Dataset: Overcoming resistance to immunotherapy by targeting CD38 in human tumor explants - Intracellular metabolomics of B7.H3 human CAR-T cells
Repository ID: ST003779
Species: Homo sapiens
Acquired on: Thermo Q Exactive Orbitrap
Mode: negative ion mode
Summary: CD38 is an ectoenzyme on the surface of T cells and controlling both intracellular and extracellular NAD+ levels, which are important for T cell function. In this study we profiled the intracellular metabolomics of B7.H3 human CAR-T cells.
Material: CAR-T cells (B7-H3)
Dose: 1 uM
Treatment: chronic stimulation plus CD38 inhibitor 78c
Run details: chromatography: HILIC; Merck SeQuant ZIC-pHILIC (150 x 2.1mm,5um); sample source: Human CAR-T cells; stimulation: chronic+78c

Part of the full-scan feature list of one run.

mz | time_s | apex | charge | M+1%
878.211 | 1070 | 1.4e6 | - | -
683.775 | 1070 | 1.1e6 | - | -
790.074 | 1070 | 1.0e6 | - | -
343.896 | 1070 | 9.5e5 | - | -
951.190 | 1070 | 8.3e5 | 2 | 66
387.877 | 1070 | 7.7e5 | - | -
186.972 | 1070 | 7.1e5 | - | -
100.001 | 1070 | 6.6e5 | - | -
732.761 | 1070 | 6.5e5 | - | -
838.728 | 1070 | 6.4e5 | - | -
237.931 | 1070 | 6.3e5 | - | -
468.854 | 1070 | 6.3e5 | - | -
205.965 | 1070 | 6.3e5 | - | -
323.904 | 1070 | 6.2e5 | - | -
268.909 | 1070 | 6.1e5 | - | -
76.200 | 1070 | 6.0e5 | - | -
76.198 | 1070 | 5.6e5 | - | -
768.085 | 1070 | 5.5e5 | - | -
754.753 | 1070 | 4.7e5 | - | -
82.087 | 1070 | 4.3e5 | - | -
372.893 | 1070 | 4.3e5 | - | -
70.311 | 1070 | 4.3e5 | - | -
82.085 | 1070 | 4.1e5 | - | -
488.966 | 1070 | 3.8e5 | - | -
156.955 | 1071 | 1.4e6 | - | -
895.703 | 1071 | 1.2e6 | - | -
732.427 | 1071 | 1.2e6 | - | -
296.918 | 1071 | 1.1e6 | - | -
979.343 | 1071 | 1.1e6 | - | -
825.060 | 1071 | 1.0e6 | 3 | 93
838.394 | 1071 | 1.0e6 | - | -
813.736 | 1071 | 1.0e6 | - | -
692.783 | 1071 | 1.0e6 | - | -
91.639 | 1071 | 1.0e6 | - | -
362.890 | 1071 | 9.0e5 | - | -
356.903 | 1071 | 8.6e5 | - | -
803.404 | 1071 | 8.2e5 | - | -
91.637 | 1071 | 7.7e5 | - | -
931.024 | 1071 | 7.2e5 | - | -
180.926 | 1071 | 7.0e5 | - | -
